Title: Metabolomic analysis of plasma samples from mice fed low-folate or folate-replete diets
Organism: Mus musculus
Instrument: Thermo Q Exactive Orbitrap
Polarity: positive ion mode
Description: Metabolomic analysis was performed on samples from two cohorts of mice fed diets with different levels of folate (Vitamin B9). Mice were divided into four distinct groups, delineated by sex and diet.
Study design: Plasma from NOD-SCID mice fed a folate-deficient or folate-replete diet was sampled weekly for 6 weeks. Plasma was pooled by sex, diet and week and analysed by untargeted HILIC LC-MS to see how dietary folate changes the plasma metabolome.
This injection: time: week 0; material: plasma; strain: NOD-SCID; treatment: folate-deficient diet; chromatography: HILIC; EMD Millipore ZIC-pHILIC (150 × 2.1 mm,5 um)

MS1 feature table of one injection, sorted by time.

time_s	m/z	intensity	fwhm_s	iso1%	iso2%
304	217.140	2.6e5	19	-	-
304	188.092	2.5e5	31	-	-
304	330.154	2.3e5	16	-	-
304	142.080	2.1e5	5	-	-
304	384.221	2.0e5	89	-	-
304	176.176	1.7e5	14	-	-
304	421.200	1.6e5	21	-	-
304	200.092	1.5e5	27	-	-
304	353.207	1.5e5	27	-	-
304	158.171	1.4e5	9	-	-
304	396.168	1.4e5	22	-	-
304	422.184	1.4e5	20	-	-
304	110.078	1.2e5	15	-	-
304	181.086	1.2e5	25	-	-
304	167.034	1.2e5	9	-	-
304	164.074	1.1e5	7	-	-
305	325.175	1.5e6	19	22	-
305	119.070	7.9e5	26	-	-
305	103.039	6.5e5	27	-	-
305	166.031	3.4e5	4	-	-
305	188.068	1.8e5	14	-	-
305	380.173	1.6e5	34	-	-
305	835.409	1.4e5	25	-	-
305	286.159	1.4e5	21	-	-
305	206.140	1.4e5	38	-	-
305	127.064	1.3e5	25	-	-
305	416.027	1.3e5	8	-	-
305	98.096	1.2e5	34	-	-
305	297.159	1.1e5	96	-	-
305	227.103	1.1e5	31	-	-
305	175.090	1.1e5	13	-	-
306	166.142	4.4e5	9	-	-
306	129.100	3.0e5	14	-	-
306	220.077	2.3e5	13	-	-
306	129.143	1.8e5	19	-	-
306	302.171	1.8e5	33	-	-
306	279.134	1.3e5	18	-	-
307	828.417	7.4e5	13	-	-
307	392.287	4.5e5	389	-	-
307	120.115	4.4e5	20	-	-
307	176.122	3.2e5	14	-	-
307	176.106	2.5e5	15	-	-
307	271.140	2.3e5	20	-	-
307	143.118	1.7e5	17	-	-
307	301.139	1.6e5	15	-	-
307	791.280	1.4e5	14	-	-
307	833.586	1.3e5	32	-	-
307	232.118	1.3e5	24	-	-
307	98.077	1.2e5	12	-	-
307	385.196	1.2e5	13	-	-
307	226.180	1.2e5	28	-	-
307	115.075	1.1e5	27	-	-
307	198.096	1.1e5	18	-	-
308	124.076	1.1e6	11	-	-
308	335.203	7.1e5	17	-	-
308	212.087	5.5e5	31	-	-
308	827.748	5.3e5	39	115	-
308	212.106	5.2e5	43	-	-
308	86.060	4.9e5	37	-	-
308	212.177	2.4e5	25	-	-
308	269.074	2.3e5	15	-	-
308	212.081	1.8e5	18	-	-
308	350.120	1.2e5	12	-	-
308	282.279	1.1e5	27	-	-
308	173.117	1.1e5	13	-	-
308	267.134	1.1e5	21	-	-
310	120.102	8.1e5	11	-	-
310	147.065	6.2e5	27	-	-
310	120.077	3.5e5	7	-	-
310	169.084	3.2e5	15	-	-
310	153.091	1.3e5	9	-	-
310	151.061	1.1e5	24	-	-
311	142.091	3.0e5	21	-	-
311	142.080	2.7e5	12	-	-
311	192.102	2.0e5	20	-	-
311	125.055	1.7e5	8	-	-
311	447.346	1.5e5	142	-	-
311	84.396	1.4e5	13	-	-
311	151.087	1.1e5	19	-	-
311	278.196	1.1e5	8	-	-
312	285.155	7.9e5	35	-	-
312	87.044	3.9e5	27	-	-
312	367.165	1.6e5	34	-	-
312	154.053	1.3e5	14	-	-
312	212.897	1.1e5	35	-	-
312	434.334	1.1e5	19	-	-
313	141.066	1.4e6	22	8	-
313	95.060	1.1e6	183	-	-
313	400.243	3.3e5	193	-	-
313	146.081	2.1e5	22	-	-
313	346.186	1.5e5	34	-	-
313	183.106	1.4e5	26	-	-
313	165.091	1.3e5	22	-	-
314	124.076	1.2e6	14	10	-
314	96.081	1.0e6	24	-	-
314	143.070	9.7e5	19	9	-
314	328.139	3.4e5	24	-	-
314	79.054	2.9e5	26	-	-
314	258.133	1.7e5	15	-	-
314	198.053	1.6e5	27	-	-
